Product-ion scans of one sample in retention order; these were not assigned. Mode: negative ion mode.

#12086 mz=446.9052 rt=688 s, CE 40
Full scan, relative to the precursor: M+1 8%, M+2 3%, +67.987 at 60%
Small (below 15%): [310.9309	118.9649]
Medium (15-50%): [242.9430	146.9600]
Large (above 50% of base peak): [174.9552]

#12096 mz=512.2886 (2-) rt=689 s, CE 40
Small (below 15%): [758.3675	757.3507	603.3388	387.1736	308.9073	307.9139	303.4397	283.2661	268.2368	178.9487	174.9556	146.9604	130.7190]
Medium (15-50%): [512.2927	284.2665	253.2164	152.9947	78.9580]
Large (above 50% of base peak): [267.2326]

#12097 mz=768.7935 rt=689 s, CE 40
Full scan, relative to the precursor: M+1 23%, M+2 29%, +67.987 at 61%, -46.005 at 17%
Small (below 15%): [431.3664	335.8109	304.8756	164.9266	108.0547	78.9577]
Medium (15-50%): [564.8331	434.8734	304.9120	218.1061]
Large (above 50% of base peak): [174.9552	146.9601]

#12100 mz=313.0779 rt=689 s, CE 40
Small (below 15%): [154.9505	138.9055	136.9074	118.9654	93.0001]
Medium (15-50%): [182.9457	176.9592	148.9658	148.9543	130.9430	115.9195	74.9896]
Large (above 50% of base peak): [219.9196	174.9552	146.9601	91.0208]

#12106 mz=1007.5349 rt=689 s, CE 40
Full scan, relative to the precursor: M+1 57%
Small (below 15%): [696.1363	633.7452	560.3034	520.2657	268.2350	196.0363	174.9550	146.9594	115.9198	96.9683]
Medium (15-50%): [1007.5385	267.2333	227.2007	220.1921]
Large (above 50% of base peak): [152.9947	78.9578]

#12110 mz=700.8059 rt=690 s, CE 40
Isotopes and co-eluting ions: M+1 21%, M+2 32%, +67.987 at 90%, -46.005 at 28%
Small (below 15%): [694.6241	519.2030	267.2311	247.8508	216.9050	118.9648	78.9579]
Medium (15-50%): [564.8311	434.8745]
Large (above 50% of base peak): [304.9137	174.9549	146.9600]

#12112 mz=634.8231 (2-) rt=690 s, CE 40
Small (below 15%): [696.5203	588.1931	566.8340	407.2192	372.9010	362.8716	314.1599	306.9164	304.7663	296.9718	278.9125	267.2330	256.2359	255.2324	253.2171	228.2050	171.0055	167.0102	144.2819	136.9317	130.9822	120.6416	110.9839]
Medium (15-50%): [520.2084	430.8610	421.2365	294.8842	227.2012	218.3353	218.3079	158.9779	146.9597]
Large (above 50% of base peak): [304.9136	174.9550	164.9258	152.9946]

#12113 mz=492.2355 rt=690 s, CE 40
Small (below 15%): [424.2466	288.9370	268.2362	228.2045	217.8015	196.0369	174.9550	164.9261	140.0106	96.9685]
Medium (15-50%): [295.2635	78.9578]
Large (above 50% of base peak): [267.2327	227.2012	152.9948]

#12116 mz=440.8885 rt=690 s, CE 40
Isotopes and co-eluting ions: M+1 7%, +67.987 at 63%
Small (below 15%): [118.9650]
Large (above 50% of base peak): [304.9136	174.9552	146.9600]

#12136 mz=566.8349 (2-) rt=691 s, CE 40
Small (below 15%): [521.2087	388.1631	372.9024	267.2325	226.9659	224.8599	217.9488	217.8689	194.9372	168.0143	142.4315	110.9838	93.7952]
Medium (15-50%): [430.8594	362.8729	268.9754	217.9118	167.0105	158.9774	152.9949	146.9605	136.9313	78.9578]
Large (above 50% of base peak): [520.2089	304.9139	294.8842	174.9551	164.9261]

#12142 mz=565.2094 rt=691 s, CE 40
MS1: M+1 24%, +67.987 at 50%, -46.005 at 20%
Small (below 15%): [267.2328	250.9637	194.9370	136.9312	118.9651	110.9843]
Medium (15-50%): [519.2032	434.8713	387.1617	268.9742	167.0105	164.9259	78.9578]
Large (above 50% of base peak): [304.9136	174.9550	146.9600]

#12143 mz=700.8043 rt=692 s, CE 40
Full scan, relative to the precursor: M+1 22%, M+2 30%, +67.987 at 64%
Small (below 15%): [276.9182	164.9261	118.9650	78.9577]
Medium (15-50%): [564.8293	434.8708	304.9133]
Large (above 50% of base peak): [174.9551	146.9601]

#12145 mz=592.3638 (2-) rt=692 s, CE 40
Small (below 15%): [905.4902	524.3079	461.2492	415.2265	280.2352	267.2322	255.2323	242.9444	218.4611	218.4341	186.1119	168.1019	146.9599]
Medium (15-50%): [592.3641	304.9138	174.9549	152.9945]
Large (above 50% of base peak): [279.2325]

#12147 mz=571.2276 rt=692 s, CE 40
Small (below 15%): [435.2496	267.2327	118.9652]
Large (above 50% of base peak): [434.8714	304.9135	174.9552	146.9600]

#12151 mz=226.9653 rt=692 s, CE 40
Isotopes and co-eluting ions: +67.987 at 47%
Small (below 15%): [159.9788	142.9914	131.9839	86.9925	70.9975]
Medium (15-50%): [114.9874	102.9873]
Large (above 50% of base peak): [158.9775	130.9824]

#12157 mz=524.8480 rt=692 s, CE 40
Small (below 15%): [479.1705	432.4271	268.9744	267.2296	227.2009	167.2119]
Medium (15-50%): [320.8869	304.9134	295.2632	152.9948	78.9579]
Large (above 50% of base peak): [296.2686	218.2783	174.9551	146.9606]

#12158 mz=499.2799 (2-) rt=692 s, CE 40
Small (below 15%): [757.0246	731.3269	535.9730	362.8697	324.8231	280.7512	255.2339	253.2183	226.9650	224.8695	224.8474	218.2811	218.2417	148.9564	137.8372	132.8268	130.9826	122.9184	94.0305	88.9360]
Medium (15-50%): [499.2783	267.2332	227.2014	158.9778	152.9943	146.9602	136.9314	78.9579]
Large (above 50% of base peak): [304.9132	294.8846	174.9549	164.9262]

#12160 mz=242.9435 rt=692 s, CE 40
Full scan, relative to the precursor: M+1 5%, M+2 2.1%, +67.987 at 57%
Small (below 15%): [218.2321]
Medium (15-50%): [118.9650]
Large (above 50% of base peak): [174.9553	146.9602]

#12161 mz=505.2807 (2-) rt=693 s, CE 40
Small (below 15%): [757.3434	743.3296	603.3381	589.3290	437.2607	436.8767	306.9145	304.9126	268.2363	254.2206	218.7650	196.0368	174.9553	164.9262	146.9602	96.9681]
Medium (15-50%): [505.2808	78.9578]
Large (above 50% of base peak): [267.2328	253.2171	152.9948]

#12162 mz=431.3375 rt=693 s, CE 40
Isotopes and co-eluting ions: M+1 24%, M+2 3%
Small (below 15%): [387.1538	370.9945	278.9140	195.8718	194.8091	158.9636	130.9825	128.0376	114.9874	78.9579]
Medium (15-50%): [304.9140	226.9655	158.9776	146.9600	136.9313]
Large (above 50% of base peak): [294.8850	174.9549	164.9263]

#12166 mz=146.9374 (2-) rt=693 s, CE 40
Medium (15-50%): [293.2146	289.2643	129.1979	126.8711	124.4375	119.0011	117.9174	102.9473	95.1084	87.9241	87.9043]
Large (above 50% of base peak): [218.3533	218.3258	132.9805	118.9651	104.9855]

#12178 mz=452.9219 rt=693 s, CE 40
Small (below 15%): [321.8467	304.9143	256.2370	180.9720	147.0391	139.0165]
Medium (15-50%): [248.9606	227.2011	174.9554	152.9947	146.9603	112.9844	78.9580]
Large (above 50% of base peak): [255.2327]

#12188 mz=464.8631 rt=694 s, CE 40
Small (below 15%): [268.2362	196.0371	140.0106	78.9578]
Large (above 50% of base peak): [267.2329]

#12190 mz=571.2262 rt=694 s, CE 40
Small (below 15%): [435.2495	267.2328	118.9649]
Large (above 50% of base peak): [434.8716	304.9137	174.9552	146.9601]

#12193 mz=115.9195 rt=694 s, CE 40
Small (below 15%): [100.9246]
Medium (15-50%): [99.9245]
Large (above 50% of base peak): [115.9196]

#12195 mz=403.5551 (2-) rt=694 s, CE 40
Small (below 15%): [728.1532	403.5552	382.5524	339.0801	336.0284	268.2354	211.0013	174.9788	174.9557	158.9240	152.9945	130.9432	115.9192	96.9684]
Medium (15-50%): [134.0460]
Large (above 50% of base peak): [267.2325	78.9578]

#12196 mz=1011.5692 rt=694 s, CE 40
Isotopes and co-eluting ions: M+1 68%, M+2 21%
Small (below 15%): [96.9682]
Medium (15-50%): [1011.5715	560.2985	546.2828	267.2327	253.2167]
Large (above 50% of base peak): [152.9947	78.9578]

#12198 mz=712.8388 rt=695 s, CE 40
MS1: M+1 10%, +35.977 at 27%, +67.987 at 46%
Small (below 15%): [338.1355	152.9958	118.9655	78.9583	77.0749	63.0916]
Medium (15-50%): [440.8846	372.9003]
Large (above 50% of base peak): [304.9134	174.9551	146.9602]

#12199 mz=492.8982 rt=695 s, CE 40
Small (below 15%): [424.2461	295.2639	294.8842	288.9358	268.2361	228.2046	196.0371	174.9552	164.9261	146.9601	140.0103	96.9681]
Medium (15-50%): [78.9578]
Large (above 50% of base peak): [267.2327	227.2011	152.9947]

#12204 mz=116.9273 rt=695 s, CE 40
Small (below 15%): [101.9229	100.9246]
Medium (15-50%): [99.9246]
Large (above 50% of base peak): [116.9277]

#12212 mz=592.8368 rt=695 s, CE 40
Small (below 15%): [461.2494	415.2254	320.8859	296.2686	280.2366	279.1974	255.2335	242.9437	186.1132	168.1024	96.9685]
Medium (15-50%): [304.9141	174.9554	146.9602	78.9578]
Large (above 50% of base peak): [279.2327	152.9947]

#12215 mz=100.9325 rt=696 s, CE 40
Small (below 15%): [85.9996	83.9297]
Large (above 50% of base peak): [100.9324]

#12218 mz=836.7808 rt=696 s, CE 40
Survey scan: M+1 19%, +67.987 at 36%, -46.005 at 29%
Small (below 15%): [785.5625	632.8135	605.7308	502.8641]
Medium (15-50%): [564.8286	434.8731]
Large (above 50% of base peak): [304.9136	174.9550	146.9601]

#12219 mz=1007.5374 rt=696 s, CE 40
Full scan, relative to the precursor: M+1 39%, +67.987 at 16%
Small (below 15%): [560.3018	520.2680	304.9143	196.0380	174.9554	146.9603	96.9684]
Medium (15-50%): [1007.5362	267.2327	227.2013	218.8312]
Large (above 50% of base peak): [152.9948	78.9578]

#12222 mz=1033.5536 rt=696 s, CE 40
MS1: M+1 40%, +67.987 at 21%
Small (below 15%): [546.2827	304.9145	196.0370	174.9553	146.9603	96.9681]
Medium (15-50%): [1033.5554	267.2329	253.2176	217.8854]
Large (above 50% of base peak): [152.9946	78.9578]

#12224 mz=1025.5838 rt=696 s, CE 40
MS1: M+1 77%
Small (below 15%): [1025.5873	994.5673	560.2993	421.2355	304.9142	224.8629	174.9556	146.9600	96.9684]
Medium (15-50%): [993.5625	267.2330	253.2178]
Large (above 50% of base peak): [152.9948	78.9578]

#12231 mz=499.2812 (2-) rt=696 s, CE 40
Small (below 15%): [771.3752	731.3328	680.5450	530.0576	362.8718	354.8577	323.9457	278.9137	268.2368	253.2171	249.0837	228.2036	226.9659	219.2952	158.9776	129.8289	125.4181	124.5727	85.2993]
Medium (15-50%): [219.3212	146.9603	136.9312	78.9579]
Large (above 50% of base peak): [499.2812	304.9140	294.8847	267.2328	227.2013	174.9548	164.9262	152.9947]

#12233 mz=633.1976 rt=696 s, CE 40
Small (below 15%): [587.1914	564.8321	519.2045	397.1891	387.1619	227.2014	167.0102	164.9262	118.9651	110.9842	78.9579]
Medium (15-50%): [434.8711]
Large (above 50% of base peak): [304.9138	174.9552	146.9601]

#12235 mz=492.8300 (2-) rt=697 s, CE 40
Small (below 15%): [757.3455	717.3141	603.3429	563.3120	424.8426	424.2470	295.2638	288.9365	268.2361	228.2046	196.0374	174.9551	164.9262	140.0104]
Medium (15-50%): [78.9578]
Large (above 50% of base peak): [267.2329	227.2013	152.9948]

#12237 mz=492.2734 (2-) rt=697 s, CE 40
Small (below 15%): [757.3455	717.3137	563.3108	424.2486	295.2634	288.9364	268.2355	228.2046	218.7595	196.0373	174.9548	164.9258]
Medium (15-50%): [78.9578]
Large (above 50% of base peak): [492.2715	267.2328	227.2010	152.9947]

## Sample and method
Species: Edwardsiella tarda
Acquired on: Agilent 6470A
Run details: time: 5 h; medium: M9 minimal medium; material: Bacterial cells; strain: ATCC 15947; treatment: control (no arginine); sample source: Wild-type
Dataset: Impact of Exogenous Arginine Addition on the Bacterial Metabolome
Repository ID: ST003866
